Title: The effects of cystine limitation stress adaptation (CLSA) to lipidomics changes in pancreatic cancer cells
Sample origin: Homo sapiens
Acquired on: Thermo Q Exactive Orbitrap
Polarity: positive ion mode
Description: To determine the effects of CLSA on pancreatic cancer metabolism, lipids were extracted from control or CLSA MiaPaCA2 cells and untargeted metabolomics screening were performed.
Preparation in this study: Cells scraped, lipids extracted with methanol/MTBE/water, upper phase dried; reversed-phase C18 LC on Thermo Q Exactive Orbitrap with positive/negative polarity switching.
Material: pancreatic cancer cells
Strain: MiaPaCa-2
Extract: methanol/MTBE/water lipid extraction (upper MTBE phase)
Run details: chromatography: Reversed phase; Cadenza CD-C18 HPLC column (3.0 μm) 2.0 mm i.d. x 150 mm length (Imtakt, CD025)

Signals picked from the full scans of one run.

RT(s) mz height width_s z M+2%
166 344.2428 1.2e6 13 - -
166 420.2958 1.1e6 15 - -
166 492.3170 1.1e6 23 - -
166 476.3221 9.8e5 15 - -
166 464.3225 8.4e5 17 - -
166 536.3432 7.1e5 17 - -
166 328.2480 7.0e5 13 - -
166 372.2376 7.0e5 14 - -
166 426.3576 6.8e5 14 - -
166 330.1909 5.8e5 10 - -
166 390.2124 5.6e5 14 - -
166 460.3272 5.5e5 13 - -
166 448.2541 5.2e5 12 - -
166 342.3002 5.1e5 13 - -
166 450.3063 5.1e5 35 - -
166 340.2483 5.1e5 12 - -
166 171.1017 4.8e5 10 - -
166 492.2807 4.5e5 10 - -
169 428.3735 1.3e6 8 - -
169 298.3468 8.7e5 10 - -
169 316.2845 6.5e5 17 - -
169 430.3165 6.4e5 10 - -
169 358.3317 6.1e5 13 - -
169 286.2741 6.1e5 12 - -
169 372.3473 6.0e5 17 - -
169 269.2477 5.5e5 10 - -
172 368.2922 4.4e6 10 - -
172 267.1719 4.3e6 12 - -
172 458.3241 2.4e6 12 - -
172 288.2533 2.3e6 17 - -
172 318.3156 2.1e6 16 - -
172 354.2765 2.0e6 10 - -
172 408.2227 1.8e6 15 - -
172 472.3403 1.8e6 12 - -
174 190.0499 3.7e6 14 - -
174 271.2266 2.4e6 19 - -
177 265.1432 4.4e6 11 - -
177 296.1855 3.5e6 14 - -
177 595.2668 2.1e6 11 - -
179 191.0703 3.8e6 14 - -
179 493.3139 3.6e6 11 - -
179 537.3399 1.6e6 11 - -
179 553.3138 1.2e6 8 - -
179 324.2019 6.8e5 19 - -
181 449.2869 3.2e6 14 - -
181 167.0339 1.5e6 14 - -
183 509.2876 1.6e6 11 - -
183 466.2648 1.2e6 12 - -
183 319.1945 9.2e5 78 - -
183 327.2530 6.2e5 31 - -
185 372.3106 3.5e6 12 1 -
185 405.2608 3.1e6 9 - -
185 528.4262 3.0e6 12 - -
185 486.3786 2.3e6 12 - -
185 331.0930 1.6e6 12 - -
185 465.2614 1.5e6 12 - -
185 421.2348 1.3e6 7 - -
185 383.2790 7.6e5 12 - -
185 271.1538 7.4e5 13 - -
185 371.3262 6.6e5 9 - -
187 484.3998 3.7e6 15 1 -
187 442.3526 2.6e6 13 - -
187 456.3683 1.9e6 13 - -
187 470.3841 1.9e6 13 - -
187 428.3370 1.6e6 13 - -
187 472.3632 1.6e6 12 - -
187 514.4106 1.4e6 12 - -
187 500.3945 1.3e6 10 - -
187 386.3264 1.0e6 11 - -
187 300.2531 7.2e5 20 - -
187 422.2385 6.8e5 17 - -
187 317.2514 3.9e5 13 - -
190 440.3731 2.5e6 11 1 -
190 412.3422 1.2e6 13 - -
190 288.2533 1.2e6 28 - -
190 414.3578 6.7e5 21 - -
190 372.3471 6.3e5 15 - -
190 358.2952 5.8e5 15 - -
190 390.3210 4.7e5 20 - -
193 312.2532 1.8e6 13 - -
193 426.3578 1.6e6 16 - -
193 568.3393 1.5e6 20 1 -
193 242.2842 1.4e6 16 - -
193 384.3108 1.0e6 18 - -
193 396.3470 7.9e5 16 - -
193 194.1540 5.0e5 20 - -
193 370.3317 4.7e5 36 - -
196 468.3085 1.9e6 13 - -
196 396.3322 8.7e5 11 - -
198 352.3057 1.5e6 12 - -
198 504.3530 1.1e6 19 - -
198 300.9921 9.2e5 10 - -
198 342.3002 6.4e5 25 - -
198 548.2743 5.8e5 15 - -
198 403.2883 5.1e5 17 - -
201 308.2794 2.0e6 13 - -
201 452.3132 1.0e6 16 - -
201 403.2325 7.1e5 13 - -
201 325.2373 6.8e5 19 - -
201 384.3471 6.7e5 39 - -
201 258.2791 6.3e5 15 - -
201 216.1958 5.9e5 23 - -
201 392.3733 5.5e5 10 - -
201 416.3369 5.2e5 21 - -
201 516.3531 5.1e5 27 - -
201 549.4157 5.1e5 20 - -
203 544.3397 3.7e6 24 1 -
203 332.3518 1.8e6 17 - -
203 264.2533 1.7e6 12 - -
203 332.3472 1.2e6 15 - -
203 283.2268 8.7e5 20 - -
203 383.3267 7.5e5 12 - -
206 315.1742 3.2e6 15 - -
206 494.3234 2.3e6 28 1 -
206 416.2943 1.9e6 12 1 -
206 426.2612 1.4e6 14 - -
206 428.3732 8.4e5 14 - -
206 247.2267 8.3e5 12 - -
206 474.3578 7.6e5 14 - -
206 343.2478 6.9e5 12 - -
206 216.1594 6.4e5 25 - -
206 167.0128 6.4e5 75 - -
206 570.4211 4.9e5 12 - -
206 316.3210 4.8e5 10 - -
208 520.3408 1.2e6 23 - -
208 360.2744 1.2e6 75 - -
208 277.1798 5.9e5 33 - -
208 634.4523 5.5e5 16 - -
208 294.1547 5.1e5 21 - -
208 197.2013 5.0e5 28 - -
210 452.2762 1.8e6 17 - -
210 524.2745 8.2e5 23 - -
210 244.2271 7.3e5 60 - -
210 314.2688 7.1e5 30 - -
210 179.1066 5.6e5 23 - -
210 526.3951 4.9e5 8 - -
213 570.3555 1.1e6 23 - -
213 388.3057 1.0e6 47 - -
213 424.3419 8.3e5 17 - -
213 374.3266 7.1e5 28 - -
213 449.2942 6.4e5 73 - -
213 329.2685 6.4e5 36 - -
213 482.3688 3.4e5 9 - -
213 331.2309 3.3e5 31 - -
213 237.1696 3.2e5 49 - -
213 458.3837 3.2e5 14 - -
214 528.3088 4.2e6 24 1 6
214 546.4001 9.0e5 18 1 -
214 433.3427 5.9e5 9 - -
214 402.3579 5.9e5 16 - -
214 243.1956 4.5e5 14 - -
214 297.2423 4.3e5 27 - -
214 359.2622 3.8e5 37 - -
214 562.3586 3.7e5 47 - -
214 235.1692 3.6e5 41 - -
214 286.2741 3.5e5 21 - -
214 234.1699 3.2e5 32 - -
217 346.2950 1.7e6 33 1 -
217 388.3420 1.1e6 27 - -
217 304.2481 1.0e6 23 - -
217 416.3735 5.3e5 34 - -
217 328.3210 4.4e5 15 - -
217 360.3107 4.0e5 11 - -
217 227.2006 3.5e5 41 - -
219 326.3780 3.0e6 19 1 -
219 430.3892 1.3e6 21 - -
219 409.3424 1.2e6 13 1 -
219 502.3738 8.9e5 23 - -
219 458.3477 8.5e5 16 - -
219 432.3226 5.2e5 15 - -
219 318.2639 4.9e5 27 - -
219 167.1067 4.8e5 24 - -
219 377.2723 4.4e5 49 - -
219 550.2890 4.2e5 13 - -
219 358.2951 4.2e5 58 - -
219 381.2312 3.8e5 31 - -
219 178.1590 3.7e5 60 - -
219 438.3424 3.7e5 8 - -
219 305.2150 3.4e5 16 - -
221 144.1747 4.0e6 49 - -
221 492.2804 6.0e5 88 - -
221 270.2063 3.2e5 27 - -
224 288.1744 1.8e6 13 1 -
224 256.2635 5.4e5 13 - -
224 255.1226 3.3e5 26 - -
226 412.3421 1.0e6 18 - -
226 414.3215 1.0e6 18 - -
226 299.2581 8.8e5 20 - -
226 400.3785 5.6e5 20 - -
226 358.3314 5.2e5 32 - -
226 306.1547 5.2e5 53 - -
226 477.3254 4.6e5 58 - -
226 454.3893 3.9e5 20 - -
229 370.2952 1.5e6 18 - -
229 386.3627 8.0e5 20 - -
229 316.2846 7.7e5 58 - -
229 344.3158 5.3e5 32 - -
229 282.2790 4.5e5 14 - -
229 546.3575 4.4e5 16 - -
229 283.1539 3.7e5 16 - -
229 465.3252 3.6e5 23 - -
229 185.1173 3.3e5 81 - -
232 326.2689 4.3e6 16 1 -
232 300.2897 3.4e6 18 1 -
232 382.3315 8.6e5 23 - -
232 354.3001 6.8e5 23 - -
232 302.2690 6.6e5 23 - -
232 285.2425 5.0e5 28 - -
232 378.2850 3.8e5 53 - -
232 416.2277 3.7e5 16 - -
232 482.3243 3.5e5 14 - -
235 281.2951 2.7e6 19 1 -
235 410.3628 2.3e6 23 1 -
235 368.3160 1.4e6 18 - -
235 396.3472 1.0e6 19 - -
235 163.1328 3.3e5 31 - -
237 472.3997 5.8e5 25 - -
237 464.3375 3.8e5 12 - -
240 466.3290 2.6e6 17 1 -
240 486.4154 1.2e6 20 1 -
240 228.2323 9.4e5 14 - -
240 506.3845 8.6e5 17 - -
240 444.3684 7.4e5 20 - -
240 458.3842 6.6e5 20 - -
240 465.3449 4.9e5 12 - -
240 279.2795 4.2e5 14 - -
241 184.9857 9.3e5 12 - -
241 422.2900 6.8e5 21 - -
241 272.2584 4.4e5 18 - -
241 262.1285 3.3e5 47 - -
244 182.9853 3.3e6 20 - -
244 402.3214 2.1e6 20 1 -
244 430.3530 6.0e5 14 - -
244 335.2258 4.6e5 23 - -
244 381.2311 4.0e5 12 - -
247 480.3172 5.6e5 65 - -
247 454.2650 4.8e5 29 - -
247 292.2118 4.0e5 24 - -
247 576.3742 3.7e5 23 - -
247 468.3896 3.5e5 18 - -
247 592.3690 3.4e5 31 - -
247 537.3466 3.3e5 39 - -
247 516.3169 3.3e5 49 - -
249 144.1747 3.8e6 36 - -
249 491.3608 1.4e6 16 1 -
249 348.2743 6.5e5 73 - -
249 478.3377 4.9e5 22 - -
249 594.3845 4.8e5 46 - -
249 610.3795 4.4e5 14 - -
249 548.3066 4.2e5 44 - -
249 320.2432 4.1e5 55 - -
249 424.3633 4.0e5 16 - -
249 330.3367 4.0e5 12 - -
249 327.1415 3.9e5 18 - -
252 309.2424 2.1e6 33 1 -
252 406.2436 1.5e6 275 - -
252 294.1917 6.3e5 28 - -
252 474.2700 4.0e5 20 - -
252 458.2749 3.6e5 25 - -
252 486.3061 3.5e5 23 - -
252 524.3069 3.3e5 16 - -
255 284.3312 1.4e6 19 1 -
255 536.3068 3.6e5 42 - -
257 463.3321 6.5e5 13 1 -
257 572.3715 5.4e5 27 - -
257 476.3739 3.7e5 13 - -
260 496.3400 5.2e6 13 1 7
260 379.2380 7.5e5 13 - -
260 328.2846 6.8e5 21 - -
260 351.2571 4.3e5 55 - -
260 239.1277 4.2e5 58 - -
260 291.1632 3.8e5 21 - -
260 442.2802 3.8e5 28 - -
263 302.3052 8.3e5 19 - -
263 408.2959 7.5e5 63 - -
263 486.4158 5.6e5 16 - -
263 556.4423 5.3e5 16 - -
263 230.1388 4.8e5 34 - -
263 422.2897 4.8e5 16 - -
263 366.2123 4.7e5 22 - -
263 393.2313 4.5e5 63 - -
263 407.2470 3.7e5 71 - -
263 479.2880 3.7e5 16 - -
263 394.2801 3.6e5 85 - -
263 490.2651 3.4e5 29 - -
263 506.3848 3.3e5 13 - -
265 478.2650 5.5e5 49 - -
265 187.0966 4.6e5 13 - -
265 972.9821 3.7e5 12 - -
268 637.3042 2.9e6 22 1 -
268 711.3979 1.8e6 25 1 -
268 480.3073 1.1e6 12 - -
268 399.3578 7.8e5 13 - -
268 654.8335 6.1e5 17 - -
268 512.4162 4.8e5 15 - -
268 263.1577 4.8e5 11 - -
268 608.3643 3.9e5 18 - -
268 326.2324 3.7e5 40 - -
271 659.2874 8.1e5 15 - -
271 1332.6733 4.1e5 12 - -
273 1290.6277 5.9e5 17 1 -
273 338.1809 5.8e5 29 - -
273 1374.7222 5.7e5 15 - -
273 695.3587 4.7e5 19 - -
273 342.3003 3.9e5 15 - -
273 381.2313 3.7e5 23 - -
273 564.3016 3.3e5 38 - -
275 710.3945 4.3e6 22 - -
275 530.3241 2.0e6 17 1 -
275 726.4166 6.6e5 19 - -
275 468.3898 5.1e5 14 - -
278 682.3635 3.3e6 22 1 -
278 424.3631 5.0e5 14 - -
278 385.3421 4.0e5 10 - -
280 332.2796 3.4e5 22 - -
282 408.3236 2.0e6 19 1 -
282 402.3579 4.3e5 15 - -
282 229.1434 3.8e5 19 - -
282 444.3321 3.6e5 22 - -
285 144.1747 4.0e6 15 - -
285 270.3154 2.2e6 20 1 -
285 420.3108 2.1e6 24 1 -
285 269.0994 1.1e6 14 - -
285 372.3472 1.0e6 20 - -
285 380.3370 4.7e5 12 - -
287 467.2882 5.3e5 18 - -
287 237.1696 3.6e5 22 - -
287 508.3998 3.5e5 44 - -
287 253.1433 3.4e5 80 - -
290 242.2842 6.1e5 49 - -
290 356.3159 5.1e5 35 - -
290 256.2997 4.7e5 15 - -
290 163.1329 3.7e5 47 - -
292 420.3319 3.5e6 20 1 -
292 336.3107 7.0e5 13 - -
292 332.1703 6.6e5 300 - -
292 453.2523 4.7e5 29 - -
292 292.1391 3.5e5 25 - -
292 504.2807 3.4e5 39 - -
295 311.2580 3.1e6 25 1 -
295 412.3785 2.1e6 40 1 -
295 411.3580 1.9e6 18 1 -
295 388.3057 9.9e5 27 - -
295 504.4258 8.5e5 20 1 -
295 472.3998 5.8e5 18 - -
295 576.3750 5.0e5 25 - -
295 404.3372 5.0e5 25 - -
295 405.3036 4.4e5 18 - -
295 420.2226 4.3e5 44 - -
295 462.3790 4.2e5 11 - -
295 321.2101 3.7e5 27 - -
295 490.4102 3.6e5 13 - -
295 564.3742 3.4e5 27 - -
295 195.1381 3.3e5 37 - -
298 144.1747 4.1e6 30 - -
298 370.3316 1.2e6 23 1 -
298 398.3629 1.0e6 36 1 -
298 384.3470 8.4e5 25 - -
298 414.3578 4.9e5 15 - -
298 578.3534 4.4e5 35 - -
298 437.2575 4.1e5 69 - -
298 508.2757 4.0e5 15 - -
298 505.3566 3.7e5 13 - -
298 416.3373 3.6e5 27 - -
298 462.3422 3.3e5 28 - -
300 361.3658 1.1e6 20 - -
300 328.2845 1.1e6 35 - -
300 286.3104 8.7e5 17 - -
300 488.4313 5.5e5 17 - -
300 211.1330 5.0e5 37 - -
300 292.2847 4.7e5 15 - -
300 379.2843 4.5e5 17 - -
300 406.3680 4.0e5 13 - -
300 418.3164 3.4e5 15 - -
303 465.3254 5.4e5 24 - -
303 468.3086 4.5e5 9 - -
303 566.3170 3.6e5 28 - -
303 286.2377 3.5e5 71 - -
303 181.1700 3.3e5 75 - -
305 182.9853 7.9e5 23 - -
305 283.1540 3.5e5 12 - -
307 360.3624 4.6e6 20 - -
307 346.2951 1.3e6 20 1 -
307 335.2255 3.5e5 28 - -
312 480.3076 3.0e6 17 1 -
312 396.3109 2.8e6 28 1 -
312 486.3429 3.7e5 12 - -
312 516.3532 3.6e5 26 - -
312 257.1382 3.4e5 15 - -
315 314.3053 6.1e5 14 - -
315 430.3891 4.1e5 51 - -
315 480.4050 3.6e5 18 - -
318 272.2583 8.3e5 19 - -
318 342.3366 7.6e5 19 - -
318 536.3068 3.5e5 38 - -
318 222.1700 3.2e5 23 - -
320 356.3522 1.7e6 19 1 -
320 374.3266 1.4e6 24 1 -
320 255.2318 8.9e5 16 - -
320 458.4204 7.9e5 43 - -
